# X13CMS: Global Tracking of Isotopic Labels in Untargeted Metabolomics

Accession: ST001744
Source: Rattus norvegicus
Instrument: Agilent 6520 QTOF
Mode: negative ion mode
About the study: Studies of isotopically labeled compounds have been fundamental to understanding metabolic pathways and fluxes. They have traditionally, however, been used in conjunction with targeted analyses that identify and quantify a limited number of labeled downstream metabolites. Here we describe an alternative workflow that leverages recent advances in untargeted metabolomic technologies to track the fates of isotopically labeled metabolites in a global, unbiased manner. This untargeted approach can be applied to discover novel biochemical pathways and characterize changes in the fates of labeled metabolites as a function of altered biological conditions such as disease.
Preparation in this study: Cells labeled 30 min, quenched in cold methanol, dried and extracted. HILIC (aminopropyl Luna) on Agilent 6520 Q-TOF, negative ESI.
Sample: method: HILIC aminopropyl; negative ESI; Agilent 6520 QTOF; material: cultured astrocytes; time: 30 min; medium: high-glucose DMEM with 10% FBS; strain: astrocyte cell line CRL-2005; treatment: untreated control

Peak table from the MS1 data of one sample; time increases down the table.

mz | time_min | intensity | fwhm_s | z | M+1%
504.015 | 18.31 | 8.6e3 | 70 | - | -
725.943 | 18.31 | 4.5e3 | 40 | - | -
727.934 | 18.31 | 3.6e3 | 38 | - | -
645.952 | 18.31 | 3.4e3 | 23 | - | -
762.819 | 18.31 | 3.4e3 | 11 | - | -
484.979 | 18.31 | 3.1e3 | 72 | - | -
819.889 | 18.31 | 2.6e3 | 13 | - | -
926.828 | 18.31 | 2.5e3 | 29 | - | -
751.954 | 18.32 | 3.0e3 | 8 | - | -
845.933 | 18.32 | 2.7e3 | 11 | - | -
865.904 | 18.32 | 2.6e3 | 8 | - | -
619.918 | 18.32 | 2.5e3 | 9 | - | -
506.012 | 18.34 | 3.8e3 | 21 | - | -
402.973 | 18.34 | 3.7e3 | 29 | - | -
392.991 | 18.34 | 3.4e3 | 81 | - | -
758.827 | 18.34 | 2.9e3 | 55 | - | -
260.927 | 18.34 | 2.8e3 | 71 | - | -
478.896 | 18.35 | 9.1e3 | 82 | - | -
668.006 | 18.35 | 6.4e3 | 30 | - | -
563.963 | 18.35 | 3.0e3 | 22 | - | -
924.821 | 18.37 | 2.8e3 | 18 | - | -
760.820 | 18.39 | 4.9e3 | 71 | - | -
339.939 | 18.39 | 3.4e3 | 86 | - | -
821.910 | 18.39 | 3.1e3 | 18 | - | -
833.927 | 18.39 | 2.5e3 | 8 | - | -
283.052 | 18.40 | 4.5e3 | 26 | - | -
787.968 | 18.40 | 3.2e3 | 15 | - | -
783.906 | 18.40 | 2.9e3 | 27 | - | -
701.907 | 18.40 | 2.8e3 | 29 | - | -
960.980 | 18.40 | 2.7e3 | 8 | - | -
869.943 | 18.40 | 2.4e3 | 12 | - | -
365.052 | 18.42 | 5.8e3 | 29 | - | -
730.033 | 18.42 | 5.5e3 | 32 | 1 | 35
705.988 | 18.42 | 5.0e3 | 24 | - | -
618.857 | 18.42 | 4.8e3 | 79 | - | -
424.011 | 18.42 | 3.9e3 | 83 | - | -
823.898 | 18.42 | 2.5e3 | 26 | - | -
681.951 | 18.43 | 3.8e3 | 6 | - | -
763.945 | 18.43 | 3.2e3 | 13 | - | -
600.018 | 18.43 | 3.1e3 | 31 | - | -
588.015 | 18.43 | 3.0e3 | 8 | - | -
809.914 | 18.43 | 2.9e3 | 17 | - | -
693.993 | 18.43 | 2.6e3 | 7 | - | -
1006.812 | 18.43 | 2.4e3 | 15 | - | -
566.038 | 18.45 | 8.7e3 | 36 | - | -
648.038 | 18.45 | 7.1e3 | 34 | - | -
174.930 | 18.45 | 5.5e3 | 130 | - | -
643.964 | 18.45 | 4.2e3 | 44 | - | -
635.025 | 18.45 | 3.6e3 | 8 | - | -
807.939 | 18.45 | 3.0e3 | 8 | - | -
845.925 | 18.45 | 2.8e3 | 12 | - | -
843.886 | 18.45 | 2.8e3 | 11 | - | -
422.015 | 18.46 | 9.5e3 | 77 | - | -
518.018 | 18.46 | 3.5e3 | 38 | - | -
485.004 | 18.46 | 3.0e3 | 18 | - | -
621.917 | 18.46 | 2.7e3 | 59 | - | -
567.020 | 18.46 | 2.6e3 | 8 | - | -
738.770 | 18.46 | 2.4e3 | 9 | - | -
447.053 | 18.48 | 6.5e3 | 23 | - | -
354.017 | 18.48 | 4.2e3 | 39 | - | -
762.824 | 18.48 | 3.5e3 | 44 | - | -
785.895 | 18.48 | 2.9e3 | 12 | - | -
683.938 | 18.48 | 2.7e3 | 13 | - | -
716.917 | 18.48 | 2.5e3 | 8 | - | -
541.993 | 18.50 | 6.1e3 | 49 | - | -
561.970 | 18.50 | 4.4e3 | 75 | - | -
436.019 | 18.50 | 4.0e3 | 37 | - | -
681.942 | 18.50 | 3.6e3 | 6 | - | -
669.964 | 18.50 | 2.8e3 | 8 | - | -
601.948 | 18.50 | 2.7e3 | 38 | - | -
761.877 | 18.50 | 2.7e3 | 14 | - | -
297.985 | 18.50 | 2.4e3 | 41 | - | -
484.036 | 18.51 | 1.1e4 | 35 | - | -
207.068 | 18.51 | 9.8e3 | 256 | - | -
499.039 | 18.51 | 7.6e3 | 178 | - | -
377.991 | 18.51 | 6.9e3 | 56 | - | -
435.948 | 18.51 | 3.7e3 | 64 | - | -
676.820 | 18.51 | 3.4e3 | 67 | - | -
856.942 | 18.51 | 3.2e3 | 9 | - | -
821.895 | 18.51 | 2.9e3 | 12 | - | -
335.032 | 18.53 | 1.1e4 | 99 | - | -
398.891 | 18.53 | 9.7e3 | 89 | - | -
253.030 | 18.53 | 8.7e3 | 103 | - | -
172.030 | 18.53 | 3.7e3 | 97 | - | -
715.867 | 18.53 | 3.0e3 | 11 | - | -
683.946 | 18.53 | 2.8e3 | 13 | - | -
417.034 | 18.54 | 1.2e4 | 100 | - | -
620.855 | 18.54 | 6.4e3 | 74 | - | -
623.993 | 18.54 | 5.6e3 | 42 | - | -
763.924 | 18.54 | 3.0e3 | 22 | - | -
738.779 | 18.54 | 2.7e3 | 9 | - | -
543.993 | 18.54 | 2.4e3 | 22 | - | -
536.854 | 18.56 | 4.4e3 | 73 | - | -
506.009 | 18.56 | 3.4e3 | 8 | - | -
481.969 | 18.56 | 3.3e3 | 64 | - | -
736.777 | 18.56 | 3.0e3 | 12 | - | -
461.069 | 18.56 | 2.8e3 | 24 | - | -
765.925 | 18.56 | 2.6e3 | 26 | - | -
575.908 | 18.56 | 2.6e3 | 14 | - | -
461.992 | 18.56 | 2.5e3 | 28 | - | -
396.893 | 18.57 | 1.0e4 | 85 | - | -
480.895 | 18.57 | 8.6e3 | 88 | - | -
459.989 | 18.57 | 6.2e3 | 71 | - | -
479.973 | 18.57 | 4.5e3 | 72 | - | -
44.999 | 18.57 | 3.1e3 | 89 | - | -
379.988 | 18.57 | 3.1e3 | 52 | - | -
272.016 | 18.57 | 3.0e3 | 43 | - | -
741.893 | 18.57 | 2.8e3 | 37 | - | -
659.905 | 18.57 | 2.8e3 | 34 | - | -
703.906 | 18.57 | 2.8e3 | 7 | - | -
844.828 | 18.57 | 2.7e3 | 41 | - | -
912.920 | 18.57 | 2.7e3 | 5 | - | -
211.063 | 18.57 | 2.5e3 | 34 | - | -
881.862 | 18.57 | 2.4e3 | 22 | - | -
340.013 | 18.59 | 9.1e3 | 81 | - | -
285.099 | 18.59 | 7.0e3 | 258 | - | -
599.949 | 18.59 | 4.2e3 | 41 | - | -
787.958 | 18.59 | 2.9e3 | 9 | - | -
856.038 | 18.59 | 2.7e3 | 7 | - | -
312.067 | 18.59 | 2.7e3 | 20 | - | -
823.889 | 18.59 | 2.5e3 | 10 | - | -
238.029 | 18.60 | 7.8e3 | 59 | - | -
538.853 | 18.60 | 5.8e3 | 70 | - | -
374.847 | 18.60 | 4.5e3 | 93 | - | -
797.871 | 18.60 | 3.1e3 | 11 | - | -
506.950 | 18.60 | 2.6e3 | 7 | - | -
403.029 | 18.60 | 2.5e3 | 19 | - | -
775.847 | 18.60 | 2.5e3 | 10 | - | -
394.068 | 18.60 | 2.4e3 | 18 | - | -
175.042 | 18.62 | 9.1e3 | 52 | - | -
318.886 | 18.62 | 4.9e3 | 75 | - | -
680.815 | 18.62 | 3.8e3 | 57 | - | -
341.091 | 18.62 | 3.6e3 | 30 | - | -
517.949 | 18.62 | 3.5e3 | 45 | - | -
540.854 | 18.62 | 3.4e3 | 54 | - | -
505.093 | 18.62 | 3.2e3 | 37 | - | -
476.069 | 18.62 | 2.9e3 | 22 | - | -
739.895 | 18.62 | 2.8e3 | 8 | - | -
587.092 | 18.62 | 2.7e3 | 33 | - | -
379.068 | 18.62 | 2.5e3 | 37 | - | -
622.856 | 18.64 | 3.6e3 | 65 | - | -
423.090 | 18.64 | 3.0e3 | 39 | - | -
577.906 | 18.64 | 2.8e3 | 41 | - | -
657.900 | 18.64 | 2.7e3 | 14 | - | -
594.813 | 18.64 | 2.4e3 | 41 | - | -
190.014 | 18.65 | 9.7e3 | 42 | - | -
271.085 | 18.65 | 5.4e3 | 38 | - | -
678.814 | 18.65 | 5.2e3 | 65 | - | -
596.811 | 18.65 | 3.9e3 | 62 | - | -
176.927 | 18.65 | 3.8e3 | 126 | - | -
832.920 | 18.65 | 3.6e3 | 9 | - | -
575.903 | 18.65 | 2.7e3 | 45 | - | -
539.926 | 18.65 | 2.6e3 | 46 | - | -
843.857 | 18.65 | 2.4e3 | 18 | - | -
705.979 | 18.67 | 3.6e3 | 5 | - | -
454.852 | 18.67 | 3.4e3 | 65 | - | -
656.772 | 18.67 | 3.0e3 | 42 | - | -
157.020 | 18.67 | 2.8e3 | 10 | - | -
458.852 | 18.67 | 2.4e3 | 25 | - | -
292.844 | 18.68 | 8.8e3 | 88 | - | -
506.014 | 18.68 | 2.9e3 | 14 | - | -
683.926 | 18.68 | 2.5e3 | 24 | - | -
376.845 | 18.68 | 2.5e3 | 27 | - | -
193.053 | 18.70 | 8.6e3 | 49 | - | -
232.889 | 18.70 | 5.8e3 | 108 | - | -
102.956 | 18.70 | 5.1e3 | 69 | - | -
888.882 | 18.70 | 2.9e3 | 6 | - | -
355.943 | 18.70 | 2.7e3 | 54 | - | -
761.864 | 18.70 | 2.6e3 | 12 | - | -
290.847 | 18.71 | 6.4e3 | 84 | - | -
353.945 | 18.71 | 4.1e3 | 63 | - | -
654.772 | 18.71 | 3.6e3 | 52 | - | -
261.059 | 18.71 | 2.9e3 | 12 | - | -
890.874 | 18.71 | 2.6e3 | 17 | - | -
482.903 | 18.73 | 3.1e3 | 5 | - | -
799.868 | 18.73 | 2.6e3 | 25 | - | -
619.925 | 18.73 | 2.6e3 | 39 | - | -
186.037 | 18.75 | 1.0e4 | 31 | - | -
598.813 | 18.75 | 2.6e3 | 42 | - | -
148.980 | 18.76 | 6.3e3 | 177 | - | -
681.936 | 18.76 | 3.1e3 | 8 | - | -
170.042 | 18.76 | 2.8e3 | 37 | - | -
537.929 | 18.76 | 2.7e3 | 52 | - | -
701.911 | 18.76 | 2.6e3 | 17 | - | -
295.988 | 18.78 | 5.5e3 | 65 | - | -
220.033 | 18.78 | 3.6e3 | 10 | - | -
514.808 | 18.78 | 3.4e3 | 61 | - | -
342.977 | 18.78 | 2.7e3 | 8 | - | -
155.001 | 18.79 | 6.7e3 | 404 | - | -
294.841 | 18.79 | 4.1e3 | 91 | - | -
456.851 | 18.79 | 4.0e3 | 74 | - | -
231.067 | 18.79 | 3.9e3 | 31 | - | -
705.961 | 18.79 | 2.7e3 | 8 | - | -
372.850 | 18.81 | 3.5e3 | 88 | - | -
269.086 | 18.81 | 3.4e3 | 26 | - | -
283.056 | 18.81 | 2.9e3 | 22 | - | -
736.783 | 18.81 | 2.7e3 | 8 | - | -
229.076 | 18.81 | 2.7e3 | 19 | - | -
275.106 | 18.82 | 6.5e3 | 25 | - | -
315.968 | 18.82 | 4.5e3 | 71 | - | -
